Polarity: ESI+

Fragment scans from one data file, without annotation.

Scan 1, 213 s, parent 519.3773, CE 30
strong (>30%): 194.115 220.131
medium (5-30%): 118.078 158.891 168.037 209.206 318.240 320.256 433.118 519.378

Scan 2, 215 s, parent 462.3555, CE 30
strong (>30%): 194.115 220.131 462.354
medium (5-30%): 94.027 111.932 206.115 228.998 234.145 318.239 410.766

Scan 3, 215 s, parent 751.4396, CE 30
strong (>30%): 751.439
medium (5-30%): 219.175
weak (<5%): 68.027 71.040 147.133 307.783 320.937 451.393 534.808 612.813

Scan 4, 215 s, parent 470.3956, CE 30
strong (>30%): 59.061
weak (<5%): 68.950 144.094 164.980 193.024 195.971 209.200 293.714 325.967 389.683

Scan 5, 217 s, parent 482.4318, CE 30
strong (>30%): 59.061
medium (5-30%): 209.203
weak (<5%): 54.939 66.065 89.060 101.126 102.953 140.903 157.873 191.982

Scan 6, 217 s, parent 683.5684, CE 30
strong (>30%): 59.061
weak (<5%): 209.201

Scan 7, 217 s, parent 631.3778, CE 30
strong (>30%): 59.061
medium (5-30%): 206.115 220.131
weak (<5%): 334.235

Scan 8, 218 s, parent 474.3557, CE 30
strong (>30%): 220.131
medium (5-30%): 86.086 98.035 124.850 216.906 287.194 318.240 338.126 408.726 474.358

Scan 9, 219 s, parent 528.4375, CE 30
strong (>30%): 59.061
medium (5-30%): 209.204
weak (<5%): 68.967 71.101 74.034 79.018 79.041 90.958 162.211 328.657

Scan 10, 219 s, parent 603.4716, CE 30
strong (>30%): 194.115 220.131 236.125 334.235
medium (5-30%): 59.061 81.019 206.115 222.110 290.209 306.204

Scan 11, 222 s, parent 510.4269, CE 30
strong (>30%): 59.061
weak (<5%): 57.921 238.970 244.010 297.975 311.030 458.718

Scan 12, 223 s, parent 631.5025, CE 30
strong (>30%): 59.061
medium (5-30%): 206.115 220.131
weak (<5%): 209.204 334.235 631.496

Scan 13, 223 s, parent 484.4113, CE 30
strong (>30%): 59.061
medium (5-30%): 62.843 65.504 73.558 81.299 107.771 142.365 209.205 242.893 303.500

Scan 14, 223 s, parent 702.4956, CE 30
strong (>30%): 702.492
medium (5-30%): 163.111 189.871 219.174 267.123 320.841 323.184 489.247 527.302 545.311

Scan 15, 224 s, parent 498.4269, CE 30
strong (>30%): 59.061
weak (<5%): 209.203

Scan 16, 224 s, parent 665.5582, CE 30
strong (>30%): 59.061
weak (<5%): 294.243 665.555

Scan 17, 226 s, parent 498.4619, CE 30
strong (>30%): 59.061
weak (<5%): 63.059 107.941 249.855

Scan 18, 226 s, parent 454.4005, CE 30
strong (>30%): 59.061

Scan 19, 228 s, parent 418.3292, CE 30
strong (>30%): 302.245 418.329
medium (5-30%): 274.214
weak (<5%): 302.217

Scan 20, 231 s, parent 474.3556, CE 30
strong (>30%): 81.019 206.115 318.240 474.355
medium (5-30%): 94.027 165.112 166.083 180.099 220.131 320.219

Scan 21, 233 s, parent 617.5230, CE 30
strong (>30%): 617.522
medium (5-30%): 336.250
weak (<5%): 59.061 133.948 138.146 160.870 260.143 389.776 409.990 475.208

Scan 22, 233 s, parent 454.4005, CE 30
strong (>30%): 59.061

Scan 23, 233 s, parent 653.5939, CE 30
strong (>30%): 59.061
weak (<5%): 67.055 81.070 296.258 298.274 316.284

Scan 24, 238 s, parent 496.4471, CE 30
strong (>30%): 59.061

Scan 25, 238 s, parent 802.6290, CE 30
strong (>30%): 220.131 364.245 802.627
medium (5-30%): 194.115 209.202 234.110 248.126 293.220 307.235 505.361

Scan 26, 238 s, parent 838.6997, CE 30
strong (>30%): 59.061
medium (5-30%): 154.123 171.149 433.379 449.375
weak (<5%): 109.101 448.281 468.558 750.636 838.691

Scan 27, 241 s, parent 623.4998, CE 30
strong (>30%): 57.071 59.061 67.055 81.070 83.086 95.086 170.118 172.132 173.117 209.203

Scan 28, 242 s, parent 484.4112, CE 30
strong (>30%): 59.061
weak (<5%): 58.052 76.980 114.148

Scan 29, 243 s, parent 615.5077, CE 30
strong (>30%): 615.507
medium (5-30%): 178.150 205.056 334.235 574.729
weak (<5%): 183.926 229.773 236.161

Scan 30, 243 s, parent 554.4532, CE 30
strong (>30%): 59.061
medium (5-30%): 56.038 57.016 65.040 68.968 331.825 359.733 485.682 493.098 531.598

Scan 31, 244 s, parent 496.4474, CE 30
strong (>30%): 59.061
medium (5-30%): 178.141 235.119 391.702 419.493

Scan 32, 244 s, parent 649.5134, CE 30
strong (>30%): 194.115 206.115 220.131
medium (5-30%): 59.061 318.240 336.251 352.246
weak (<5%): 81.019 94.027 292.227

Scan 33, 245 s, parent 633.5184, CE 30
strong (>30%): 59.061 194.115 206.115 220.131 318.240 336.251
medium (5-30%): 81.019 94.027 320.256 473.371

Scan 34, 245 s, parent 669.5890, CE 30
strong (>30%): 59.061

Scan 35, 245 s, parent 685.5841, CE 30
strong (>30%): 59.061

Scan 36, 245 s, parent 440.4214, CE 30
strong (>30%): 59.061
weak (<5%): 68.972 74.083 88.988 107.945 207.938 209.209 218.255 250.263 295.953

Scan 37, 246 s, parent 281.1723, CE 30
strong (>30%): 281.172
medium (5-30%): 80.029 103.121 131.978 145.116 150.051 158.801 221.063 252.041

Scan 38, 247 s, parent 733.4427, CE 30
strong (>30%): 59.061
weak (<5%): 733.441

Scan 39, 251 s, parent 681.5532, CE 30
strong (>30%): 59.061
weak (<5%): 201.946 215.948 265.867 397.001 438.159 504.980 511.513 654.803

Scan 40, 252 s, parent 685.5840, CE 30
strong (>30%): 59.061
weak (<5%): 230.186

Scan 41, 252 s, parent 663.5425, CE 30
strong (>30%): 59.061
medium (5-30%): 292.226
weak (<5%): 282.180 290.211 495.263 551.328

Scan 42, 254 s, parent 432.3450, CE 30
strong (>30%): 302.245 432.345
medium (5-30%): 274.214
weak (<5%): 103.043 131.164 281.727 288.230 386.914

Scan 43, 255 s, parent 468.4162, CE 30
strong (>30%): 59.061

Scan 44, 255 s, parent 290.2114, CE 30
strong (>30%): 55.055 81.070 95.086 107.049 111.081 161.096 231.174 255.174 273.185 290.210

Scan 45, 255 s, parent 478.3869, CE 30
strong (>30%): 59.061 81.019 206.115
medium (5-30%): 131.006 139.874 180.099 208.906 310.225 318.240 478.386

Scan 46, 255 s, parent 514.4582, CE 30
strong (>30%): 59.061
medium (5-30%): 209.205
weak (<5%): 112.027 136.983 223.012 259.130 278.072

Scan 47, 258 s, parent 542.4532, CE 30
strong (>30%): 59.061
medium (5-30%): 73.935 104.968 170.130 350.926 465.394

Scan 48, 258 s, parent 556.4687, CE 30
strong (>30%): 59.061

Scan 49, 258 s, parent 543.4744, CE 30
strong (>30%): 59.061 71.050 109.101 128.143 168.138 170.130 183.847 219.864 280.263 313.245

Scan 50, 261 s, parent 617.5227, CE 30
strong (>30%): 617.524
medium (5-30%): 336.250
weak (<5%): 55.967 512.541

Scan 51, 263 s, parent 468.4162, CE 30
strong (>30%): 59.061

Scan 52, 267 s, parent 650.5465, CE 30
strong (>30%): 59.061
weak (<5%): 79.011 221.859 280.833 382.133 627.272 627.882 650.541

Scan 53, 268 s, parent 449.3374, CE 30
strong (>30%): 59.061
medium (5-30%): 59.012 68.971 79.937 80.909 84.945 125.103 241.878 371.413

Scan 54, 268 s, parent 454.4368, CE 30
strong (>30%): 59.061

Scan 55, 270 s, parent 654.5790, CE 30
strong (>30%): 59.061
weak (<5%): 67.055 109.101 139.111 172.133 173.117 280.263

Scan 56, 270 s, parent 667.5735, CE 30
strong (>30%): 59.061

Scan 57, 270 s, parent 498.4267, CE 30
strong (>30%): 59.061
weak (<5%): 194.015 438.233 439.818

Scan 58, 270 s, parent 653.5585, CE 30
strong (>30%): 59.061
medium (5-30%): 280.263
weak (<5%): 83.092 93.070 109.102 125.097 158.118 296.258 316.285 411.180

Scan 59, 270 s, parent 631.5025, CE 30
strong (>30%): 236.125 334.235
medium (5-30%): 81.019 194.115 206.115 220.131 222.110 318.240 336.251 631.501

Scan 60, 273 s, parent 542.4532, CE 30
strong (>30%): 59.061 71.050 89.918 170.131 209.203 280.262 287.942 341.233 379.990 447.359
